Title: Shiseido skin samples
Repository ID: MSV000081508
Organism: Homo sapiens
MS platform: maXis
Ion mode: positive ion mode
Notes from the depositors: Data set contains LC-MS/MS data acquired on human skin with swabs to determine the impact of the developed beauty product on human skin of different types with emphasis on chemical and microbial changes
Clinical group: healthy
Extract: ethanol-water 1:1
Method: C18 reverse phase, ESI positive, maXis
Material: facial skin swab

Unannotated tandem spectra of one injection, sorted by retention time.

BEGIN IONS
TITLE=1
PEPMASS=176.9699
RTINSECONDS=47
88.932 40
106.997 65
112.956 57
124.999 79
138.961 100
141.958 90
157.998 40
END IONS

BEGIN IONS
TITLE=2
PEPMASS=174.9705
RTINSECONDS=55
106.993 43
124.996 15
151.014 46
155.986 46
156.018 50
156.963 100
157.997 47
END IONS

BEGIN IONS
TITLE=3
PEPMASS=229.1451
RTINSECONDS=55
103.082 59
113.964 80
153.966 93
158.116 47
176.990 64
183.151 100
188.988 64
189.075 93
200.948 28
206.060 56
216.045 78
222.820 9
226.079 94
END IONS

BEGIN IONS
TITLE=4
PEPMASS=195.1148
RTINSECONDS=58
135.073 22
140.959 16
149.067 16
172.996 18
176.980 100
END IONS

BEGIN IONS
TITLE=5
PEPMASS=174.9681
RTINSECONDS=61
106.987 17
156.967 100
END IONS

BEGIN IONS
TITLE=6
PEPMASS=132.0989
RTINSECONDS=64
86.095 39
113.961 52
132.100 100
END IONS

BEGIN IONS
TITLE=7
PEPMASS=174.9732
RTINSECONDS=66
92.952 12
156.999 22
158.001 20
165.092 30
174.972 100
END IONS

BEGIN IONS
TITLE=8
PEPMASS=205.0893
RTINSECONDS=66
146.060 11
159.092 6
188.070 100
189.073 12
END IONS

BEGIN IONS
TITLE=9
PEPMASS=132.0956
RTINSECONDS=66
86.094 100
END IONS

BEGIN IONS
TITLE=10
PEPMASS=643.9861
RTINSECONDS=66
321.913 12
376.261 20
430.503 83
472.864 35
493.276 100
519.333 51
520.884 42
539.877 27
595.747 57
626.291 10
END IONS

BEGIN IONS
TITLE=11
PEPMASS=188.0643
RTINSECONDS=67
134.942 34
143.075 56
144.075 43
146.061 38
152.953 38
165.003 43
166.030 52
170.060 69
170.963 100
END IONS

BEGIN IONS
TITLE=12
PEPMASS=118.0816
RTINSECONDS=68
117.069 16
118.034 23
118.083 100
END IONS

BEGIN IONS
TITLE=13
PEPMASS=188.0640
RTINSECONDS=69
76.972 31
115.146 7
125.984 29
143.999 60
146.062 60
152.951 22
162.004 97
170.959 100
176.977 7
END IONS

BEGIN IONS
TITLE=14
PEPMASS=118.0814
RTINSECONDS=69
99.060 100
102.051 84
111.908 24
END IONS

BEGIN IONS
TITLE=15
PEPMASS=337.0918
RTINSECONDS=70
253.077 100
273.844 23
276.971 100
END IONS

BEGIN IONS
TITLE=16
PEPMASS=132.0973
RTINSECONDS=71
90.949 23
122.978 34
132.099 100
END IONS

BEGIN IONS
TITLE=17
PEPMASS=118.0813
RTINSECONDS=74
118.085 100
END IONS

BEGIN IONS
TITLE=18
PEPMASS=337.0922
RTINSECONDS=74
156.854 18
194.910 100
253.084 67
271.115 77
312.977 65
317.385 92
320.090 97
321.223 82
333.713 50
END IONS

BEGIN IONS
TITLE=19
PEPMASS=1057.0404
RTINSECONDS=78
136.070 12
512.756 7
594.352 13
606.765 6
845.909 6
865.852 8
874.266 4
879.638 8
918.716 8
923.687 5
943.999 100
945.000 5
945.984 9
946.717 7
947.701 7
END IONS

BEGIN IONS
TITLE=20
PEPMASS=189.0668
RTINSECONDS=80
84.960 32
125.982 7
143.991 39
144.076 28
146.058 84
162.003 100
170.061 39
171.025 18
171.965 34
END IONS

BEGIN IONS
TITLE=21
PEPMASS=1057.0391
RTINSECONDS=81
136.069 18
138.056 9
722.630 5
737.124 8
833.596 4
923.014 3
943.997 100
945.008 21
945.070 11
946.009 6
946.613 6
END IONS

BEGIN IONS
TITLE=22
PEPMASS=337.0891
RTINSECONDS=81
124.034 62
281.968 61
283.707 21
289.909 99
290.906 93
292.100 74
308.226 45
315.102 100
326.789 81
326.911 29
334.998 60
END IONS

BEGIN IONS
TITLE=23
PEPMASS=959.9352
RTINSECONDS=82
83.037 24
147.928 23
220.017 23
277.017 100
376.741 14
576.690 51
612.775 86
654.736 33
661.720 99
668.820 23
724.208 85
733.858 61
744.676 41
771.917 91
847.945 85
957.973 39
958.052 66
END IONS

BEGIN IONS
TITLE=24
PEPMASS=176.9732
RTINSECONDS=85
85.047 36
125.001 27
130.966 27
131.975 34
136.070 25
138.936 5
142.978 32
154.087 18
157.969 28
158.969 35
159.973 28
174.987 36
176.976 100
END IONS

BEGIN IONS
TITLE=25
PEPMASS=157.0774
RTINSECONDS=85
123.079 100
END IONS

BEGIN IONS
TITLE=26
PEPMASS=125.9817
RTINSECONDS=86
97.006 87
99.002 53
106.940 82
106.990 47
107.973 73
117.017 71
118.006 100
120.980 56
END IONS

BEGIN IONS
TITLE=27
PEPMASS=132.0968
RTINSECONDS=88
86.096 100
113.958 27
END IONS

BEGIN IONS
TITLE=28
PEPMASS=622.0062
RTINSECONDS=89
267.938 48
267.997 35
269.939 34
309.948 32
312.941 39
331.950 100
352.016 30
368.892 34
398.970 41
409.848 33
413.977 59
416.955 55
477.995 28
516.315 28
540.000 52
550.775 27
568.748 38
604.814 41
END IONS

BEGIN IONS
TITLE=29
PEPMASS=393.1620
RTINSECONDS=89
280.130 63
290.140 57
306.900 28
318.683 13
320.069 72
320.872 44
331.390 54
345.180 55
347.247 54
355.884 66
362.148 44
378.911 100
389.893 53
END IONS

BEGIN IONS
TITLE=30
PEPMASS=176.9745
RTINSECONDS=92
113.961 9
125.005 33
136.076 100
141.966 51
146.096 67
152.998 41
157.959 37
158.001 68
158.952 62
159.976 11
165.973 25
170.963 29
END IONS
